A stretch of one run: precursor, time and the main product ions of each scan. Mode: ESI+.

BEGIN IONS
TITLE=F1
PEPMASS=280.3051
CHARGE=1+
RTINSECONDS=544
204.970 999
232.887 327
262.085 295
261.064 256
231.992 155
239.117 130
223.054 110
263.054 109
END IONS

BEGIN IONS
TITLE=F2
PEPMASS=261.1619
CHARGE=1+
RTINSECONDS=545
233.086 999
232.023 437
245.086 248
204.085 117
242.074 113
233.170 106
227.960 94
234.020 53
215.054 24
END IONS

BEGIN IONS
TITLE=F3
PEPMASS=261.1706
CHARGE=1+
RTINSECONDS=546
233.059 999
242.000 546
232.117 290
234.148 267
204.927 99
242.928 83
END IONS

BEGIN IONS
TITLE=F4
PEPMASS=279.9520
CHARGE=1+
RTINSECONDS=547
204.979 999
223.027 492
219.242 283
215.145 230
261.057 128
244.117 86
206.023 80
204.180 74
259.086 70
220.086 32
END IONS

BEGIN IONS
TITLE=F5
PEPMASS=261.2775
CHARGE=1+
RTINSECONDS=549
233.051 999
242.048 565
232.751 97
246.083 73
243.022 41
END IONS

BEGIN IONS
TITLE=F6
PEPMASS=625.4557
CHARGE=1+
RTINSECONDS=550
562.279 999
508.286 815
607.300 539
590.269 534
509.235 367
481.206 343
581.338 302
552.267 281
589.309 176
579.290 94
END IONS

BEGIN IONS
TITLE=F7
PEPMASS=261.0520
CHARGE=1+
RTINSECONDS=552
233.076 999
234.085 248
242.110 25
END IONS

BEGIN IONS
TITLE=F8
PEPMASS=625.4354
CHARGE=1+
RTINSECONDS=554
508.278 999
607.281 969
562.295 918
590.278 689
481.230 489
509.258 482
552.302 410
563.317 315
581.323 284
589.316 153
END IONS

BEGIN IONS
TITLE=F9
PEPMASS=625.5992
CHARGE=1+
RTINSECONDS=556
508.293 999
562.289 758
607.298 634
590.279 415
509.250 405
552.276 315
581.326 229
481.222 201
394.232 164
608.310 159
END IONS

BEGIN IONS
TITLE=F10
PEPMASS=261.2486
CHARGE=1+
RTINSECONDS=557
233.101 999
243.034 842
242.079 692
224.023 368
215.054 137
232.875 124
216.054 89
END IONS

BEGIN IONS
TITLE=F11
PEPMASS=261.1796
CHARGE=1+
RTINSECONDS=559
241.991 999
233.089 422
242.149 225
210.021 105
215.053 69
END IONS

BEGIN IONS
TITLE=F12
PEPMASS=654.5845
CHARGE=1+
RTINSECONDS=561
537.229 999
591.211 293
619.220 239
554.214 219
538.203 187
636.243 162
471.163 155
380.158 111
454.141 99
355.045 96
END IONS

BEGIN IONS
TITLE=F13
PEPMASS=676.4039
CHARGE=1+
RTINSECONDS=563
379.063 999
361.044 751
317.063 428
363.073 392
277.037 341
297.057 327
295.046 302
593.186 297
377.025 285
333.055 253
END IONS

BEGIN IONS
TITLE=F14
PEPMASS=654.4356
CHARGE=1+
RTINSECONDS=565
537.196 999
554.182 340
591.254 277
636.237 168
619.201 133
538.195 117
378.124 114
471.204 99
437.117 98
380.126 94
END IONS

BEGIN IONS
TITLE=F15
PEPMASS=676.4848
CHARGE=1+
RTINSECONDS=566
361.027 999
379.049 859
277.003 575
317.034 510
363.028 507
295.025 457
277.947 422
404.122 340
275.900 324
459.106 315
END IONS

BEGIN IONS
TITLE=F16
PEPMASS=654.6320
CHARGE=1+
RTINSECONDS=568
537.219 999
591.231 272
554.221 264
636.238 210
619.240 203
355.123 153
471.164 150
422.156 111
637.259 92
424.108 92
END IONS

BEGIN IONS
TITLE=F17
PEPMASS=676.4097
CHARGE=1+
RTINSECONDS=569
379.032 999
361.058 540
363.048 430
295.022 374
296.995 364
277.041 332
359.082 310
317.095 303
264.048 285
278.022 244
END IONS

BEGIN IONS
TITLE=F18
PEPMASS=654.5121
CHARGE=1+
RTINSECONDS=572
537.219 999
591.229 325
619.238 293
554.198 206
471.143 150
338.070 129
636.246 127
437.145 117
525.241 104
538.241 100
END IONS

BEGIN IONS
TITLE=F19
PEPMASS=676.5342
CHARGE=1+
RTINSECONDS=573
379.023 999
361.063 643
294.985 586
377.046 576
593.174 506
276.998 492
317.073 387
234.997 377
378.041 375
349.038 349
END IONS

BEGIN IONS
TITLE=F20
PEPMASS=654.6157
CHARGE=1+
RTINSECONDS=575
537.220 999
554.181 344
591.223 310
619.248 248
538.222 199
471.208 173
636.286 170
295.029 110
339.000 110
454.145 97
END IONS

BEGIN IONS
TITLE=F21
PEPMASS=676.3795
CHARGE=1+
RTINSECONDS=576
379.057 999
361.038 664
317.053 578
277.035 515
363.098 436
297.021 405
295.020 396
377.036 352
593.199 330
235.046 280
END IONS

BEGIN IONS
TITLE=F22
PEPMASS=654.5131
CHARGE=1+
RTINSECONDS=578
537.216 999
591.227 334
619.205 255
554.214 223
538.208 171
471.167 138
636.205 117
424.158 104
526.217 89
437.158 85
END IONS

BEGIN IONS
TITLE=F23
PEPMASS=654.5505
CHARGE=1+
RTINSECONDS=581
537.223 999
591.242 440
619.232 303
636.241 270
554.181 263
337.110 180
471.145 150
257.025 130
338.114 126
454.155 126
END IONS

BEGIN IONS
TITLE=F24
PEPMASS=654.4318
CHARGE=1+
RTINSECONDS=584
537.202 999
591.253 360
554.224 289
619.324 277
636.261 272
538.209 177
437.131 176
471.150 138
606.259 133
424.184 124
END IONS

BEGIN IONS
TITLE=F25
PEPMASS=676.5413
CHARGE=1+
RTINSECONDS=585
379.046 999
361.025 580
277.030 569
295.024 525
292.989 375
593.138 353
264.013 344
363.010 339
430.085 309
297.047 300
END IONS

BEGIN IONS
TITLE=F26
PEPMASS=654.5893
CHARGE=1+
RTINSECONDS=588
537.198 999
554.169 395
591.205 309
619.249 261
636.243 242
336.975 134
538.214 127
323.062 108
437.148 106
372.116 102
END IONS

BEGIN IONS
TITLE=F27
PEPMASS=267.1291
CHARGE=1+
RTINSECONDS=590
237.022 999
END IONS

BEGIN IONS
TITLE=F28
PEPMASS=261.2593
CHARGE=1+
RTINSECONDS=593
233.095 999
244.055 260
215.130 178
243.148 139
204.983 65
216.085 61
240.086 53
200.050 43
END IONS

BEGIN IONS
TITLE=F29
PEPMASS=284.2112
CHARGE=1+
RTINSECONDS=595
267.080 999
223.029 173
268.013 141
249.054 57
266.139 43
END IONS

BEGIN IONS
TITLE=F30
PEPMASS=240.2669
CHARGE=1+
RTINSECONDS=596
222.001 999
223.085 548
END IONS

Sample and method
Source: Salinispora
Instrument: amaZon X
Preparation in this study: Crude extracts of Salinispora cultures analysed by LC-MS/MS in positive mode on an amaZon X ion-trap instrument.
Study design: Crude extracts of Salinispora isolates recovered from Brazil were profiled by LC-MS/MS to explore their secondary metabolites. The runs are one extract per isolate, with no treatment comparison.
Sample: method: positive mode, amaZon X ion trap; material: crude extract of culture
Data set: Salinispora species from Brazil
Tags: Salinispora, saliniketal
